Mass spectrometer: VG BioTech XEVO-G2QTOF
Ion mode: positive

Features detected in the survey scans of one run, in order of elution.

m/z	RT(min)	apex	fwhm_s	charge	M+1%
182.966	10.33	1.3e2	5	-	-
147.076	10.33	2.1e2	3	-	-
284.911	10.36	3.0e2	5	-	-
297.242	10.36	1.8e2	4	-	-
102.128	10.36	1.7e2	3	-	-
147.930	10.36	1.5e2	4	-	-
135.083	10.36	1.5e2	2	-	-
178.990	10.36	1.3e2	6	-	-
188.954	10.36	1.6e2	3	-	-
608.275	10.36	1.4e2	3	-	-
186.980	10.37	4.3e2	6	-	-
283.272	10.37	2.4e2	1	-	-
188.958	10.37	2.1e2	8	-	-
195.995	10.37	1.8e2	3	-	-
94.044	10.37	2.0e2	4	-	-
128.108	10.37	1.9e2	4	-	-
142.123	10.38	2.6e2	4	-	-
622.242	10.39	7.1e2	3	-	-
160.096	10.39	1.8e2	2	-	-
625.269	10.39	1.3e2	3	-	-
85.076	10.41	2.3e2	3	-	-
267.267	10.41	1.8e2	2	-	-
121.063	10.41	1.8e2	2	-	-
671.280	10.42	2.0e2	3	-	-
355.102	10.42	1.4e2	2	-	-
141.981	10.43	1.8e2	3	-	-
625.258	10.43	1.7e2	2	-	-
592.267	10.43	1.6e2	2	-	-
297.246	10.43	1.5e2	3	-	-
465.274	10.43	1.4e2	1	-	-
637.272	10.43	3.8e2	2	1	59
169.087	10.43	2.2e2	2	-	-
156.990	10.43	2.1e2	1	-	-
286.907	10.43	1.3e2	3	-	-
655.305	10.43	1.3e2	2	-	-
353.268	10.43	3.1e2	3	-	-
228.228	10.43	2.1e2	1	-	-
284.272	10.43	1.5e2	4	-	-
467.275	10.43	1.3e2	2	-	-
284.913	10.44	1.9e2	2	-	-
640.311	10.44	1.6e2	2	-	-
116.070	10.44	2.5e2	1	-	-
228.232	10.44	1.4e2	1	-	-
314.272	10.44	1.4e2	3	-	-
671.265	10.45	2.3e2	2	-	-
279.235	10.45	1.9e2	3	-	-
171.149	10.45	1.7e2	3	-	-
622.235	10.45	2.0e2	1	-	-
94.046	10.45	1.8e2	3	-	-
640.285	10.45	1.4e2	4	-	-
186.984	10.46	3.5e2	1	-	-
173.135	10.46	3.4e2	2	-	-
163.038	10.46	3.2e2	2	-	-
223.990	10.46	3.0e2	3	-	-
590.441	10.46	1.4e2	1	-	-
148.062	10.46	2.8e2	6	-	-
188.957	10.46	2.1e2	3	-	-
623.289	10.46	1.8e2	3	-	-
169.083	10.47	2.4e2	2	-	-
102.126	10.47	1.3e2	2	-	-
130.051	10.47	5.5e2	3	-	-
353.263	10.47	2.6e2	2	-	-
141.983	10.47	2.3e2	13	-	-
138.054	10.47	1.6e2	4	-	-
758.557	10.47	1.4e2	2	-	-
639.285	10.48	3.6e2	6	-	-
91.505	10.48	2.6e2	4	-	-
485.285	10.48	2.1e2	3	-	-
163.042	10.48	2.7e2	1	-	-
655.294	10.48	2.0e2	1	-	-
156.990	10.48	1.9e2	4	-	-
467.280	10.48	1.9e2	3	-	-
301.216	10.49	3.8e2	5	-	-
439.190	10.49	1.6e2	4	-	-
131.534	10.49	3.2e2	5	-	-
639.256	10.49	2.4e2	4	1	52
465.259	10.49	1.6e2	3	-	-
255.208	10.50	3.9e2	5	-	-
182.963	10.50	2.7e2	1	-	-
147.929	10.50	1.5e2	2	-	-
90.505	10.50	8.3e2	8	-	-
149.930	10.50	2.5e2	6	-	-
173.128	10.50	1.9e2	3	-	-
163.046	10.50	1.3e2	3	-	-
354.934	10.52	1.7e2	4	-	-
255.228	10.52	1.5e2	5	-	-
114.017	10.52	1.4e2	4	-	-
354.410	10.52	1.4e2	3	-	-
188.962	10.53	2.0e2	3	-	-
640.251	10.53	1.5e2	2	-	-
314.277	10.53	3.5e2	3	-	-
149.023	10.53	2.2e2	4	-	-
286.903	10.53	1.5e2	3	-	-
186.980	10.54	4.5e2	9	-	-
532.334	10.54	1.7e2	4	-	-
169.085	10.54	2.9e2	5	-	-
132.530	10.54	1.6e2	1	-	-
267.266	10.54	2.6e2	2	-	-
156.993	10.55	2.1e2	2	-	-
758.560	10.55	1.7e2	2	-	-
